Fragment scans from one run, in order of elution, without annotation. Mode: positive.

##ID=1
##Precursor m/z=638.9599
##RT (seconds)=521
Product m/z	Rel. Int.
337.1052	100
325.1992	55
175.1350	33
635.4345	33
117.0892	31
115.0769	31
637.4285	28
326.2024	26
635.4968	24
389.2527	23

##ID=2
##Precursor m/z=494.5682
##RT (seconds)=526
Product m/z	Rel. Int.
494.5692	100
477.3389	3

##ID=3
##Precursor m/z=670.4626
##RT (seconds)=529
Product m/z	Rel. Int.
670.4619	100
117.0927	4
389.2560	3
447.2939	3
175.1338	2
621.4296	2
563.3849	2
365.1355	2
505.3352	2
667.5155	2

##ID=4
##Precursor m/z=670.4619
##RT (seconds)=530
Product m/z	Rel. Int.
670.4619	100
389.2555	4
563.3771	3
117.0918	3
175.1343	3
447.2985	2
505.3340	2
365.1381	2
407.2074	2
667.5161	2

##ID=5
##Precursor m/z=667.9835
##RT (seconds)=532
Product m/z	Rel. Int.
505.3333	100
117.0917	90
447.2943	85
389.2531	79
665.4955	73
175.1335	72
115.0768	56
331.2121	53
621.4177	50
233.1788	49

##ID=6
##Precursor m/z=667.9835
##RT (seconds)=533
Product m/z	Rel. Int.
115.0759	100
459.3269	76
311.2925	75
665.4537	67
447.2959	67
365.1376	65
665.5034	62
175.1328	59
389.2488	52
505.3390	50

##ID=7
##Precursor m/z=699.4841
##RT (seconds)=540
Product m/z	Rel. Int.
699.4820	100
184.0746	16
117.0923	5
447.2949	4
505.3369	4
389.2501	3
621.4186	3
339.2910	3
563.3835	2
175.1330	2

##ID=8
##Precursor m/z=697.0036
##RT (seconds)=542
Product m/z	Rel. Int.
117.0918	100
175.1348	77
233.1742	73
505.3423	65
389.2515	62
563.3805	58
447.2927	57
186.1266	52
157.1036	48
621.4202	45

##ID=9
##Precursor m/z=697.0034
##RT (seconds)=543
Product m/z	Rel. Int.
447.2964	100
389.2527	93
117.0924	85
175.1331	83
563.3781	67
621.4224	63
693.4542	61
505.3389	56
186.1254	53
233.1775	52

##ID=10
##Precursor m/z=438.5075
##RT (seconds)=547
Product m/z	Rel. Int.
438.5065	100
287.2388	8
109.1011	7
233.1940	7
149.0983	6
165.1290	6
149.1336	6
123.1180	6
147.1180	6
233.1555	6

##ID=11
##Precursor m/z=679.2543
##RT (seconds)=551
Product m/z	Rel. Int.
365.1381	100
337.1068	47
366.1415	23
338.1100	9
367.1443	3

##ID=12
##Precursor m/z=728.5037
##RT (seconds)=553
Product m/z	Rel. Int.
728.5020	100
726.1721	15
725.8365	14
184.0745	14
725.5001	13
726.5087	6
447.2956	5
389.2531	4
505.3365	4
563.3788	3

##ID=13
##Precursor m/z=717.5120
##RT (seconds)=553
Product m/z	Rel. Int.
117.0918	100
175.1350	75
447.2931	67
505.3387	66
389.2524	63
184.0743	59
621.4246	55
563.3802	50
313.2029	39
233.1768	38

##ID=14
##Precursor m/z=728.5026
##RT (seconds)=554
Product m/z	Rel. Int.
728.5024	100
184.0745	14
725.8376	12
725.5036	10
726.1700	9
726.5053	5
505.3376	5
447.2937	4
563.3778	4
117.0914	4

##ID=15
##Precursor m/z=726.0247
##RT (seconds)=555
Product m/z	Rel. Int.
117.0919	100
175.1342	93
447.2946	85
389.2537	75
679.4608	65
621.4203	60
505.3398	58
563.3810	56
186.1248	51
233.1749	46

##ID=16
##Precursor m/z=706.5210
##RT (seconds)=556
Product m/z	Rel. Int.
365.1373	100
184.0742	41
117.0918	34
175.1340	25
366.1425	23
108.0878	20
115.0754	16
233.1767	14
87.0450	13
99.0817	12

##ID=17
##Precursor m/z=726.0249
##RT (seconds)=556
Product m/z	Rel. Int.
447.2970	100
505.3381	99
117.0916	88
175.1333	82
337.1064	82
621.4230	81
563.3777	76
389.2524	73
186.1267	55
679.4686	49

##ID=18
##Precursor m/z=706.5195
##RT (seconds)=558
Product m/z	Rel. Int.
365.1384	100
184.0746	40
117.0923	21
366.1415	17
175.1349	14
115.0761	12
108.0874	10
87.0459	9
157.1217	9
233.1778	9

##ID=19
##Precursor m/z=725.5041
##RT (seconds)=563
Product m/z	Rel. Int.
725.5008	100
723.3932	20
447.2957	11
380.2473	11
679.4628	10
563.3801	9
621.4173	9
496.3346	9
389.2551	8
505.3385	8

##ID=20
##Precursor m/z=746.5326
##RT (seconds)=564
Product m/z	Rel. Int.
184.0743	100
447.2960	27
117.0919	27
175.1336	21
505.3389	19
389.2527	18
563.3801	17
233.1748	16
621.4184	13
603.5394	12

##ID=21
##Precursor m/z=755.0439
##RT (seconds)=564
Product m/z	Rel. Int.
184.0741	100
447.2957	9
117.0926	7
389.2527	7
505.3360	7
175.1337	6
621.4178	6
563.3801	6
186.1258	5
157.1051	5

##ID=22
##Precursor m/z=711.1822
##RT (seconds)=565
Product m/z	Rel. Int.
365.1377	100
366.1411	78
117.0916	55
108.0871	39
175.1341	35
137.1079	32
87.0449	26
115.0759	26
233.1778	26
447.2990	24

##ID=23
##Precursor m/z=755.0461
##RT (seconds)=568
Product m/z	Rel. Int.
184.0743	100
117.0920	12
389.2526	12
447.2967	12
505.3348	12
563.3800	11
621.4235	10
175.1335	9
186.1250	8
679.4643	8

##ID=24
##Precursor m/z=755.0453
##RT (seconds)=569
Product m/z	Rel. Int.
184.0744	100
447.2946	11
389.2527	9
505.3364	9
175.1343	9
117.0920	8
563.3796	8
679.4625	8
621.4207	8
186.1247	7

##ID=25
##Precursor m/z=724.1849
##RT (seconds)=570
Product m/z	Rel. Int.
438.2935	100
720.9917	98
447.2938	83
467.3116	80
409.2701	80
505.3350	75
117.0906	74
679.4631	70
175.1324	69
721.4890	67

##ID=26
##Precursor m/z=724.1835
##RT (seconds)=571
Product m/z	Rel. Int.
467.3108	100
447.2937	95
438.2866	91
117.0920	86
175.1341	84
496.3315	79
679.4631	73
409.2679	70
505.3353	70
720.9897	69

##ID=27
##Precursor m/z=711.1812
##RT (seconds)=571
Product m/z	Rel. Int.
365.1382	100
366.1410	75
108.0873	52
117.0915	48
137.1076	42
175.1348	35
157.1217	33
115.0755	32
87.0449	28
233.1750	26

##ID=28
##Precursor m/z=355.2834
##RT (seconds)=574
Product m/z	Rel. Int.
355.2839	100
284.2941	11

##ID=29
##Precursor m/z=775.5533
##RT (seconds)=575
Product m/z	Rel. Int.
184.0750	100
117.0918	63
175.1326	46
447.2946	31
505.3351	29
389.2511	29
233.1769	26
621.4197	23
563.3765	21
99.0818	17

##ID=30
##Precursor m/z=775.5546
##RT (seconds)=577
Product m/z	Rel. Int.
117.0914	100
184.0746	80
175.1336	67
447.2943	62
389.2522	61
563.3777	57
505.3383	55
621.4199	49
737.5031	39
679.4657	33

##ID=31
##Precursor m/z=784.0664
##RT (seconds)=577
Product m/z	Rel. Int.
184.0743	100
185.0779	4
117.0917	3
175.1343	3
389.2533	3
563.3771	2
505.3354	2
447.2938	2
679.4617	2

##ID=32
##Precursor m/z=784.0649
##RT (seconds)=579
Product m/z	Rel. Int.
184.0743	100
447.2934	5
505.3373	5
117.0918	5
185.0774	5
175.1342	4
563.3781	4
389.2502	4
621.4214	3
679.4613	3

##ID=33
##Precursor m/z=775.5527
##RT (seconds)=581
Product m/z	Rel. Int.
117.0921	100
175.1339	97
447.2951	96
389.2529	84
505.3361	79
184.0749	73
563.3763	66
115.0758	61
621.4183	59
679.4628	53

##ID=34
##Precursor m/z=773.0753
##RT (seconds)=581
Product m/z	Rel. Int.
117.0914	100
184.0747	90
447.2942	81
175.1341	71
563.3784	63
505.3349	62
389.2538	61
621.4177	60
679.4622	58
115.0761	46

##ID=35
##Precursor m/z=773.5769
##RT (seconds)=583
Product m/z	Rel. Int.
184.0740	100
772.0234	98
771.5220	88
117.0916	72
505.3378	60
115.0756	59
447.2949	54
389.2544	50
563.3800	48
175.1338	47

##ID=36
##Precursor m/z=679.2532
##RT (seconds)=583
Product m/z	Rel. Int.
365.1375	100
337.1070	46
366.1422	22
338.1081	11
367.1440	3

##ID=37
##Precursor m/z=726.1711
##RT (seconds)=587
Product m/z	Rel. Int.
726.1705	100
438.2897	12
525.3506	11
409.2679	10
467.3148	10
505.3346	9
117.0912	9
679.4628	8
496.8355	8
447.2941	7

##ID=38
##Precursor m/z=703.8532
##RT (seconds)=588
Product m/z	Rel. Int.
365.1373	100
184.0745	25
339.2906	21
366.1416	16
117.0906	11
175.1360	8
563.5419	6
115.0757	6
87.0445	5
157.1230	5

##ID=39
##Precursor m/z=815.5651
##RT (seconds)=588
Product m/z	Rel. Int.
815.5645	100
184.0750	10
447.2969	6
505.3363	6
621.4210	6
175.1339	5
563.3785	5
117.0923	5
389.2534	4
186.1242	4

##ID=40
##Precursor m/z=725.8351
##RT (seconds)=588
Product m/z	Rel. Int.
725.8352	100
467.3143	10
496.3336	10
525.3522	9
679.4664	9
621.4220	8
409.2689	8
438.2873	8
117.0923	7
554.3762	7

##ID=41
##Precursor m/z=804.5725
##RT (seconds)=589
Product m/z	Rel. Int.
447.2943	100
175.1342	98
117.0915	95
389.2523	78
563.3801	72
505.3370	69
802.8892	64
679.4629	55
621.4202	55
737.5054	54

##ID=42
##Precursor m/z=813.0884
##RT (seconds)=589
Product m/z	Rel. Int.
184.0748	100
505.3347	51
175.1339	51
117.0917	51
389.2534	46
447.2932	46
563.3794	46
621.4198	41
186.1259	38
233.1759	36

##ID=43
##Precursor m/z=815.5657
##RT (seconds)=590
Product m/z	Rel. Int.
815.5651	100
447.2956	6
117.0919	5
505.3374	5
563.3791	5
184.0747	5
621.4202	5
389.2525	4
679.4624	4
737.5036	3

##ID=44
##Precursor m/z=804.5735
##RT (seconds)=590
Product m/z	Rel. Int.
447.2949	100
175.1336	98
117.0917	98
505.3374	88
389.2524	87
563.3795	77
621.4201	69
679.4638	66
157.1233	63
737.5046	62

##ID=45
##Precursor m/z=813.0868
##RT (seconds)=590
Product m/z	Rel. Int.
447.2937	100
505.3362	97
184.0740	96
563.3775	92
117.0920	88
621.4196	75
389.2523	74
175.1341	70
679.4629	69
186.1255	63

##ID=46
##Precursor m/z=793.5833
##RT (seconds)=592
Product m/z	Rel. Int.
117.0920	100
175.1333	80
108.0863	73
157.1236	54
115.0756	49
233.1760	40
137.1080	33
87.0447	28
184.0746	24
99.0816	22

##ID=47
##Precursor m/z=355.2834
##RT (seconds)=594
Product m/z	Rel. Int.
355.2845	100
354.4125	40
355.4151	16
354.3712	6

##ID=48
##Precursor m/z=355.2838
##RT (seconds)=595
Product m/z	Rel. Int.
355.2820	100
354.4110	63
355.4165	12
355.2185	5

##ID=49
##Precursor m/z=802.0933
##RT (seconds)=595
Product m/z	Rel. Int.
800.5422	100
117.0918	50
389.2520	40
447.2921	37
505.3349	37
175.1345	35
563.3755	30
115.0754	30
621.4216	28
157.1229	28

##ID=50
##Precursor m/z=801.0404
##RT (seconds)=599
Product m/z	Rel. Int.
801.0415	100
175.1332	19
117.0921	16
505.3312	16
389.2532	15
795.5426	14
679.4663	13
621.4207	12
563.3854	12
745.1777	12

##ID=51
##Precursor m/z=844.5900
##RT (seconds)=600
Product m/z	Rel. Int.
844.5862	100
505.3381	7
175.1334	6
563.3773	6
447.2971	6
842.2519	5
186.1259	5
679.4602	5
117.0919	5
621.4180	5

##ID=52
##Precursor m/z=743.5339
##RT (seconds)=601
Product m/z	Rel. Int.
184.0747	100
262.2541	54
467.3129	52
175.1340	44
505.3345	41
409.2664	40
380.2492	35
621.4135	34
438.7896	33
467.8076	32

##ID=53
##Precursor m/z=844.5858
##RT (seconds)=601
Product m/z	Rel. Int.
844.5858	100
447.2950	8
621.4195	7
505.3387	6
117.0913	6
389.2523	6
563.3774	5
679.4636	5
841.9177	5
175.1339	4

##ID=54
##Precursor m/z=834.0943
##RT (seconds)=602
Product m/z	Rel. Int.
117.0917	100
175.1343	90
505.3351	75
447.2943	66
389.2520	63
563.3782	52
679.4619	45
233.1763	43
621.4213	42
157.1217	40

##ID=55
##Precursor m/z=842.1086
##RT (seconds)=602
Product m/z	Rel. Int.
175.1333	100
117.0919	99
447.2966	95
563.3804	83
389.2523	81
621.4212	78
505.3386	74
679.4623	72
186.1246	65
795.5453	55

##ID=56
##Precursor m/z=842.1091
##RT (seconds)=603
Product m/z	Rel. Int.
505.3362	100
447.2945	96
621.4213	88
117.0912	87
563.3784	80
175.1341	73
389.2520	72
679.4628	71
186.1248	65
737.5051	57

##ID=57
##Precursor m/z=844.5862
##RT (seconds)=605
Product m/z	Rel. Int.
844.5858	100
505.3358	7
447.2939	6
563.3785	6
679.4615	5
621.4212	5
737.5031	5
117.0914	4
389.2541	4
186.1245	4

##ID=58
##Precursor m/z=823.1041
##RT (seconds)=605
Product m/z	Rel. Int.
117.0919	100
175.1337	83
108.0865	82
115.0766	50
87.0445	47
233.1756	45
157.1231	42
99.0811	26
137.1076	25
166.1285	19

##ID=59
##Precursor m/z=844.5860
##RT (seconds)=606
Product m/z	Rel. Int.
844.5862	100
447.2941	7
505.3370	6
621.4200	6
679.4630	5
563.3777	5
389.2531	5
117.0915	5
737.5038	5
186.1248	4

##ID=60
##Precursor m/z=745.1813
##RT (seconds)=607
Product m/z	Rel. Int.
745.1835	100
438.2881	9
447.2896	9
389.2544	8
409.2705	8
496.3317	8
467.3105	8
737.5074	7
184.0753	7
117.0919	7

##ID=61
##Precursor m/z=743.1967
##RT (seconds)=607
Product m/z	Rel. Int.
737.5066	100
409.2725	86
467.3080	84
117.0922	82
438.2926	73
186.1258	68
496.3303	68
679.4656	67
447.2931	62
505.3342	60

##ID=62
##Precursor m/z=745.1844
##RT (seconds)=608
Product m/z	Rel. Int.
745.1823	100
496.3312	11
467.3105	10
447.2939	10
409.2669	8
389.2513	8
737.5055	8
679.4651	8
438.2907	7
621.4210	7

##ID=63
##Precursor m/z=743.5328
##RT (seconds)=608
Product m/z	Rel. Int.
467.3133	100
447.2945	100
525.3528	97
496.3302	93
175.1342	93
409.2724	87
737.5085	86
563.3797	86
679.4605	86
438.2917	81

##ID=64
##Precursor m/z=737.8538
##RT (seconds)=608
Product m/z	Rel. Int.
184.0739	100
505.3355	40
175.1339	39
438.2894	39
447.2944	37
467.3126	35
389.2509	35
117.0917	33
380.2490	29
157.1235	28

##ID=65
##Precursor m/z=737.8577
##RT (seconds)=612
Product m/z	Rel. Int.
184.0739	100
496.3355	68
447.2929	67
117.0916	64
563.3779	59
505.3381	57
438.2919	54
409.2690	53
467.3123	48
389.2542	47

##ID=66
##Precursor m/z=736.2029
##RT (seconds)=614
Product m/z	Rel. Int.
184.0749	100
467.3097	60
447.2952	59
438.2895	56
117.0919	51
409.2700	46
496.3331	45
175.1327	43
505.3363	41
525.3513	39

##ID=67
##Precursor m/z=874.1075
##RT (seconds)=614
Product m/z	Rel. Int.
874.1080	100
872.6005	12
505.3365	8
447.2943	8
621.4207	6
563.3795	6
679.4614	6
737.5059	5
389.2519	5
117.0918	5

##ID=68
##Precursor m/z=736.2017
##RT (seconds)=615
Product m/z	Rel. Int.
184.0748	100
438.2895	76
447.2931	74
409.2704	70
467.3095	66
117.0924	63
505.3376	62
175.1338	58
496.3316	52
525.8558	50

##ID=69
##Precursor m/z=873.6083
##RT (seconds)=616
Product m/z	Rel. Int.
873.6066	100
117.0918	7
505.3372	7
447.2952	7
621.4207	7
679.4608	7
563.3790	6
737.5040	6
186.1253	5
175.1339	5

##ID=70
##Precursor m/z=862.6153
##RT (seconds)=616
Product m/z	Rel. Int.
117.0918	100
175.1342	84
447.2946	58
505.3358	56
621.4197	54
157.1234	53
389.2531	50
679.4628	49
563.3784	49
233.1763	48

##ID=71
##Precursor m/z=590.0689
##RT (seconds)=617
Product m/z	Rel. Int.
590.0670	100
174.0724	9
232.1153	7
203.0933	7
447.2924	7
563.3773	5
505.3337	5
249.0636	4
409.2692	4
307.1077	4

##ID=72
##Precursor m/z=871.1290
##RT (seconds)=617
Product m/z	Rel. Int.
117.0917	100
447.2934	91
563.3773	87
505.3345	87
621.4205	85
679.4627	84
175.1334	77
186.1243	71
737.5036	67
233.1763	55

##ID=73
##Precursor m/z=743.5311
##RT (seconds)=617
Product m/z	Rel. Int.
117.0919	100
389.2523	92
438.2911	90
505.3360	82
447.2940	81
737.5033	81
409.2706	80
467.3091	77
496.3315	73
175.1332	71

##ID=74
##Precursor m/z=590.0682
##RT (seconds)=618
Product m/z	Rel. Int.
590.0681	100
232.1155	7
389.2532	7
249.0619	7
174.0724	6
203.0945	6
447.2925	5
563.3801	5
505.3372	5
117.0913	5

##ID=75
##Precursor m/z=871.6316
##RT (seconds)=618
Product m/z	Rel. Int.
117.0915	100
679.4634	98
563.3779	97
505.3353	95
447.2948	95
621.4207	89
175.1334	86
737.5061	82
389.2534	66
186.1250	59

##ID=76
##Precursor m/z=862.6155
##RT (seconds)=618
Product m/z	Rel. Int.
117.0913	100
175.1331	74
447.2932	56
233.1758	55
505.3347	55
679.4602	50
563.3770	48
389.2533	48
621.4197	44
737.5053	43

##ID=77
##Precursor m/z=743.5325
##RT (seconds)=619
Product m/z	Rel. Int.
117.0915	100
467.3113	86
737.5032	79
438.2924	78
447.2949	72
505.3375	72
409.2686	68
496.3328	67
679.4635	60
175.1334	60

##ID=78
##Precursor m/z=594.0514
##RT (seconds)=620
Product m/z	Rel. Int.
590.7368	100
591.0729	42
590.3981	35
591.4039	20
174.0739	18
203.0966	16
505.3372	15
249.0633	14
209.0316	14
307.1074	13

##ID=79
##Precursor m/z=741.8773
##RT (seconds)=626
Product m/z	Rel. Int.
438.2879	100
409.2685	87
467.3107	82
447.2926	78
496.3314	76
117.0919	72
175.1343	71
525.3558	68
679.4638	68
380.2481	68

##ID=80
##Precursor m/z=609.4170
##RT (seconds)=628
Product m/z	Rel. Int.
609.4152	100
447.2938	9
563.3829	8
505.3372	7
389.2537	6
203.0945	6
117.0919	6
174.0718	5
155.0790	3
380.2465	3

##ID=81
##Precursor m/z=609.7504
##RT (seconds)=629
Product m/z	Rel. Int.
609.7506	100
447.2953	11
174.0726	7
505.3354	7
389.2542	6
563.3776	6
203.0942	5
232.1151	5
117.0917	4
249.0643	4

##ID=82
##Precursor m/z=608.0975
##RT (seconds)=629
Product m/z	Rel. Int.
447.2927	100
389.2524	79
117.0909	69
505.3360	62
203.0929	57
563.3801	51
232.1138	46
175.1354	45
261.1359	44
174.0733	41

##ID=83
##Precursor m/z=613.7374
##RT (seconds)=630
Product m/z	Rel. Int.
610.4191	100
610.0855	68
610.7522	46
203.0935	42
174.0723	31
249.0637	28
232.1156	24
307.1061	21
563.3779	21
247.0485	18

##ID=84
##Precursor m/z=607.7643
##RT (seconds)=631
Product m/z	Rel. Int.
447.2927	100
389.2544	96
563.3787	73
505.3374	67
203.0936	52
174.0739	52
117.0908	52
232.1139	42
409.2659	41
438.2926	41

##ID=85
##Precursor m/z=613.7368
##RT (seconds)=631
Product m/z	Rel. Int.
610.4222	100
610.0847	54
610.7528	38
249.0660	37
174.0735	33
203.0932	30
365.1433	27
563.3829	27
232.1135	26
175.0711	23

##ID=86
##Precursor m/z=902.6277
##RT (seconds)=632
Product m/z	Rel. Int.
902.6268	100
563.3757	9
679.4592	9
621.4196	8
737.5055	8
505.3373	8
117.0920	7
795.5475	7
447.2935	6
186.1243	6

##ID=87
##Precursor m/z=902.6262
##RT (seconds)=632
Product m/z	Rel. Int.
902.6274	100
447.2941	9
621.4200	9
117.0919	8
505.3347	8
679.4612	8
563.3750	7
737.5035	7
795.5449	6
157.1040	6

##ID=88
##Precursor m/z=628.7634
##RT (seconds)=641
Product m/z	Rel. Int.
628.7615	100
447.2925	10
505.3371	8
621.4218	8
389.2526	6
563.3778	6
117.0915	6
174.0728	5
438.2914	5
409.2705	5

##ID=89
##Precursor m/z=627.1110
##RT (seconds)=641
Product m/z	Rel. Int.
447.2960	100
624.0347	87
621.4188	67
505.3369	63
389.2513	59
467.3113	56
563.3780	55
438.2894	50
496.3291	49
313.2011	48

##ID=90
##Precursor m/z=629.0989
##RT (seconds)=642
Product m/z	Rel. Int.
629.0984	100
447.2939	10
621.4213	7
409.2709	7
389.2516	6
505.3331	6
563.3776	6
380.2480	6
117.0916	5
174.0734	5

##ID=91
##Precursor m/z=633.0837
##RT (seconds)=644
Product m/z	Rel. Int.
629.7656	100
629.4323	75
630.1006	42
174.0735	31
209.0310	30
249.0632	20
505.3363	20
307.1074	19
247.0461	18
621.4205	18

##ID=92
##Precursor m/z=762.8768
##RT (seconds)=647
Product m/z	Rel. Int.
467.3111	100
117.0922	88
438.2885	83
679.4578	82
175.1330	77
447.2960	76
737.5032	74
554.3743	67
438.7917	54
505.3379	53

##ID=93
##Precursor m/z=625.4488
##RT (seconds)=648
Product m/z	Rel. Int.
622.0303	100
623.0338	23
540.0078	9
447.2944	5
389.2523	5
621.4205	5
409.2700	4
558.0151	4
477.9901	4
117.0912	4

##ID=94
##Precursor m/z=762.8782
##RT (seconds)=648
Product m/z	Rel. Int.
467.3078	100
438.2892	89
447.2947	73
117.0917	70
175.1343	69
496.3302	67
409.2673	58
679.4643	57
563.3758	57
525.3539	55

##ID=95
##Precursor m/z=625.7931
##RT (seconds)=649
Product m/z	Rel. Int.
623.0327	100
622.0297	58
447.2938	22
624.0359	18
621.4211	14
563.3770	13
438.2882	12
409.2672	12
389.2506	12
540.0064	12

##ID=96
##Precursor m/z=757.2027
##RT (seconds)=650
Product m/z	Rel. Int.
117.0914	100
175.1334	73
447.2935	72
505.3371	58
389.2540	57
467.3119	54
233.1753	50
496.3334	49
380.2489	49
409.2700	47

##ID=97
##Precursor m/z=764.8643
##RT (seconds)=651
Product m/z	Rel. Int.
764.8624	100
438.2909	22
496.3295	22
467.3091	22
409.2696	21
447.2911	21
505.3325	20
679.4642	17
467.8136	17
525.3528	17

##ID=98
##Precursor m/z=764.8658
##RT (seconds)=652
Product m/z	Rel. Int.
764.8646	100
496.3328	22
438.2887	21
467.3097	20
409.2690	18
447.2925	15
525.3513	15
737.5001	15
389.2524	14
175.1341	14

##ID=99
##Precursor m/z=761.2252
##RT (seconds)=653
Product m/z	Rel. Int.
467.3123	100
438.2899	86
447.2924	81
117.0916	71
525.3513	66
409.2684	62
496.3320	62
389.2510	61
175.1337	57
737.5012	57

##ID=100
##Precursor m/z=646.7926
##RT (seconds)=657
Product m/z	Rel. Int.
337.1060	100
447.2951	99
389.2517	71
505.3369	71
563.3762	71
621.4209	70
409.2695	66
117.0914	58
438.2879	54
467.3110	53

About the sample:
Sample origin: Homo sapiens
MS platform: maXis
Preparation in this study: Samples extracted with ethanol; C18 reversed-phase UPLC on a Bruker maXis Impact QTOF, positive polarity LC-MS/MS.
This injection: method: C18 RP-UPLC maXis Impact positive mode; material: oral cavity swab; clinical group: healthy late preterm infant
